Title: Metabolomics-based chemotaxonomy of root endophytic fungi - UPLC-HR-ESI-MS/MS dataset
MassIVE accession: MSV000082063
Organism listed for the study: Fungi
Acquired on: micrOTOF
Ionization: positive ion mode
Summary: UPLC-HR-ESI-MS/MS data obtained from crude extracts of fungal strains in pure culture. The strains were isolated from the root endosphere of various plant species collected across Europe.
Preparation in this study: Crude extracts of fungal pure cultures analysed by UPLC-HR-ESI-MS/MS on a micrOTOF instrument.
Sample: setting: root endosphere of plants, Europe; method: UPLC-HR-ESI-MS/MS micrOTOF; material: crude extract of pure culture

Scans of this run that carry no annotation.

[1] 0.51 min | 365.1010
strong (>30%): 365.1001 203.0629 203.0538 203.0448 203.0357
medium (5-30%): 193.1326 185.1756 185.1670 142.0373 142.0297

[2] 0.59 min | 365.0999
strong (>30%): 203.0538 203.0448 203.0357 200.0244 191.0728 191.0640 169.9957 131.0051 130.9978 130.0618

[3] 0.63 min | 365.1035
strong (>30%): 234.9797 234.9700 191.0816 191.0728 191.0640 142.9394 140.0611 131.0051 130.9978 130.9906

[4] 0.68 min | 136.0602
strong (>30%): 125.1548 125.1122

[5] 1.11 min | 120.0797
strong (>30%): 103.0579 103.0514 103.0450 103.0385

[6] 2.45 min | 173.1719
strong (>30%): 155.0616 145.0045 130.0691 130.0401 120.0428 105.0793 102.0289 97.0365 96.9989 96.9927

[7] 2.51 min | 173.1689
strong (>30%): 155.0537 144.0730 130.0618 117.0419 114.0993 111.0804 99.0424 99.0361 95.0448 95.0386

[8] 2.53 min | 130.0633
strong (>30%): 125.0980

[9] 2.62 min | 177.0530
strong (>30%): 147.0383 141.0022 117.0625 106.0581 105.0402 103.0514 102.0417 100.0944 100.0880 98.0778

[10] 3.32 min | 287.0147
strong (>30%): 223.1482 130.0618 123.1029 110.0719 110.0653 110.0120 110.0053 95.0882 95.0820 95.0758

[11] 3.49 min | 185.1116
strong (>30%): 171.0656 147.0537 133.0044 128.0992 128.0633 103.9560 102.1187 101.9519 95.0882 95.0820

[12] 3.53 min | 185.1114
strong (>30%): 129.0210 120.0498 109.1013 105.0662
medium (5-30%): 154.0746 129.0498 123.0677 118.0886 106.0646 102.1316

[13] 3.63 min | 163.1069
strong (>30%): 107.0743 107.0677 107.0611 98.0840 98.0778 98.0715
medium (5-30%): 98.0903

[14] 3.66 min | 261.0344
strong (>30%): 233.0367 218.0170 203.0267 190.0208 189.0503 174.0271 159.0406 147.0460 116.9938 107.0151

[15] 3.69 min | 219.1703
strong (>30%): 212.9825 191.0728 145.0963 131.0924 129.0354 119.0845 105.0662 105.0402 103.0514 98.0778

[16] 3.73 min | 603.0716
strong (>30%): 411.7679 411.6906 411.6777 411.6649 247.1369 247.1269
medium (5-30%): 460.2193 325.0172 173.0733 100.0436

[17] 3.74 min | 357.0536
strong (>30%): 297.0010 268.1114 261.0250 205.0497 184.0883 167.0688 144.1035 129.1003 119.0914 114.0993

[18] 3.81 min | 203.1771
strong (>30%): 144.0807 144.0730 131.0924 131.0851 119.0914 119.0845 119.0776 105.0662 103.0514 98.9792

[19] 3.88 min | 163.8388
strong (>30%): 120.0498 115.0510 107.0808 107.0414 105.0597 105.0337 102.0417
medium (5-30%): 119.0429 104.0596 98.0778

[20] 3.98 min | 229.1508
strong (>30%): 157.0926 114.0993 114.0925 101.0242 100.9923 100.9859 100.9540 98.0337 98.0275 98.0212

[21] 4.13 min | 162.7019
strong (>30%): 151.0233 123.0606 105.0597 104.0661 103.0514

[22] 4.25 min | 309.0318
strong (>30%): 222.0017 199.1093 199.0914 173.0901 151.0389 147.1153 145.0963 109.0615 107.0874 104.0596

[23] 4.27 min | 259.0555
strong (>30%): 199.1004 147.0460 147.0383 135.1149 107.0874 107.0808 107.0743 105.0728 102.9676 99.9610

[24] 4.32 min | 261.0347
strong (>30%): 174.0271 107.0940 107.0874 107.0808 105.0793 105.0728 105.0662 105.0597 102.0417 100.9604

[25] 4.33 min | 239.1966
strong (>30%): 145.0963 119.0915 119.0845 119.0776 109.0615 105.0793 105.0728 105.0662 105.0597 102.1251

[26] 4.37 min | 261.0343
strong (>30%): 143.0837 133.0997 133.0923 113.9569 109.0748 109.0681 107.0874 107.0808 107.0743 97.0615

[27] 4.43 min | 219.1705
strong (>30%): 175.1096 131.0851 121.0959 119.0845 105.0662 103.0514 95.0510
medium (5-30%): 135.1001 107.0546 95.0448

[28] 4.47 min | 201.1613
strong (>30%): 156.0914 153.0672 142.0676 131.0851 124.1055 119.0776 115.0715
medium (5-30%): 128.0561 99.9356 95.0510

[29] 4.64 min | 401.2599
strong (>30%): 398.3598 398.3471 398.3345 398.3218 398.3091 269.1419 269.1315 236.1105 224.1075 99.0804

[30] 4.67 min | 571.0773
strong (>30%): 411.7680 411.6906 411.6649 261.0558 261.0455 261.0353 261.0250 261.0147
medium (5-30%): 510.0443 261.0045

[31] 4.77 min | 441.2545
strong (>30%): 411.6906 411.6649 173.0901 173.0817 145.0963 111.0804 107.0874 99.0867 99.0804 99.0740

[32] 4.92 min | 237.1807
strong (>30%): 157.0130 107.0874 107.0808 107.0743 105.0793 105.0728 105.0662 95.0882 95.0820 95.0448

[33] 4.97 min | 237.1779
strong (>30%): 157.1085 156.0993 131.0924 123.0818 119.0915 105.0662
medium (5-30%): 135.9948 117.0694 110.0653 106.0515

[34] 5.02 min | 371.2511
strong (>30%): 225.1164 223.1387 222.1342 157.1005 147.1153 145.0963 131.0778 95.0882 95.0820 95.0758

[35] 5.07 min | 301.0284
strong (>30%): 286.0385 286.0278 223.1577 170.0454 107.0940 107.0874 107.0808 105.0728 105.0662 105.0597

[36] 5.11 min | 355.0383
strong (>30%): 221.1226 197.1248 171.1154 171.1071 169.0943 144.0883 133.0997 95.0944 95.0882 95.0820

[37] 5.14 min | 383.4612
strong (>30%): 277.0553 207.1102 197.1248 169.1026 157.1005 121.1029 111.0804 105.0662 95.0882 95.0820

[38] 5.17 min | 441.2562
strong (>30%): 411.6906 243.1693 225.1640 199.1452 171.1154 131.0778 125.0838 123.0747 121.0959 115.0783

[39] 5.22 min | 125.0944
strong (>30%): 125.1123

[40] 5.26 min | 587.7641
strong (>30%): 527.0369 512.0256 499.0598 471.0458 411.7680 411.6907 411.6649 332.1780 324.1704 261.0250

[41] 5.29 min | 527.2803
strong (>30%): 411.7680 411.6907 411.6649 303.1620 119.0845 119.0776
medium (5-30%): 324.1819 303.1509 293.0630 159.0727

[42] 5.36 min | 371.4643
strong (>30%): 223.1387 209.1351 185.1325 183.1159 159.1127 157.1005 131.0851 109.1013 109.0615 95.0820

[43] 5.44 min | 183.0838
strong (>30%): 131.0633 131.0560 123.0888 102.9354 102.9290 100.0626 100.0563 98.0778 98.0715 98.0652

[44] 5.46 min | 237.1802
strong (>30%): 159.1207 119.0845 119.0776 107.0874 107.0808 107.0743 102.1380 102.1316 102.1252 102.1187

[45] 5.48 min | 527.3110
strong (>30%): 411.7680 411.6907 411.6649 109.1013
medium (5-30%): 457.2268 443.2657 225.0402 223.0818 209.1351 111.1139

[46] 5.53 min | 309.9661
strong (>30%): 219.1062 185.0634 179.0819 179.0734 170.0868 145.0964 135.0337 135.0263 108.0887 102.1252

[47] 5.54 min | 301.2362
strong (>30%): 219.0968 157.1005 157.0926 135.1222 135.1149 135.1075 113.0638 109.1079 109.1013 109.0814

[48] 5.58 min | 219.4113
strong (>30%): 159.1127 133.0924 121.1029 119.0845 107.0874 105.0662 95.0944 95.0882 95.0820 95.0758

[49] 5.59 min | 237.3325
strong (>30%): 142.0752 105.0793 105.0728 105.0662 105.0597 95.0944 95.0882 95.0820 95.0758
medium (5-30%): 157.1005

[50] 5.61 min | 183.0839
strong (>30%): 157.1085 153.1301 153.1222 141.0626 141.0550 102.1380 102.1316 102.1252 100.9668 97.0240

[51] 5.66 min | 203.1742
strong (>30%): 185.1066 119.0845 119.0776 105.0728 105.0662 105.0597 99.0298 99.0235 95.0820
medium (5-30%): 105.0793

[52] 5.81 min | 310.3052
strong (>30%): 227.1411 227.1315 227.1219 157.1085 157.1005 145.1040 145.0964 121.0609 121.0539 121.0470

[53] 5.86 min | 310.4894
strong (>30%): 264.0711 210.1374 210.1282 189.1551 132.0905 132.0832 105.0728 105.0663 95.0882 95.0820

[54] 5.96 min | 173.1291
strong (>30%): 155.0853 141.0701 133.0997 132.0978 129.0570 128.0561 120.0916 119.0776 116.0478 115.0511

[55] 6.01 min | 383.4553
strong (>30%): 209.1259 197.1248 193.0973 187.1080 183.1073 169.0943 131.0851 121.1029 95.0882 95.0820

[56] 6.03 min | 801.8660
strong (>30%): 411.6907 385.2609 383.2440 365.2337 259.1609 241.1532 209.1259 125.0909 123.0818 109.0947

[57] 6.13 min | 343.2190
strong (>30%): 209.1259 198.1963 198.1874 198.1784 198.1695 171.1154 171.1071 143.0914 143.0838 131.0851

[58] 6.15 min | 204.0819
strong (>30%): 193.1062 162.0018 158.0969 131.0924 125.0980 121.0190 107.0874 105.0728 99.0108 99.0045

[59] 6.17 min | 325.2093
strong (>30%): 173.1068 173.0901 173.0817 159.1127 159.1047 109.1013 109.0947 107.0940 107.0874 107.0808

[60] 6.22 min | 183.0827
strong (>30%): 168.0883 167.0688 155.0932 151.0155 122.1044 119.0845 117.0694 102.1316 100.0309 100.0245
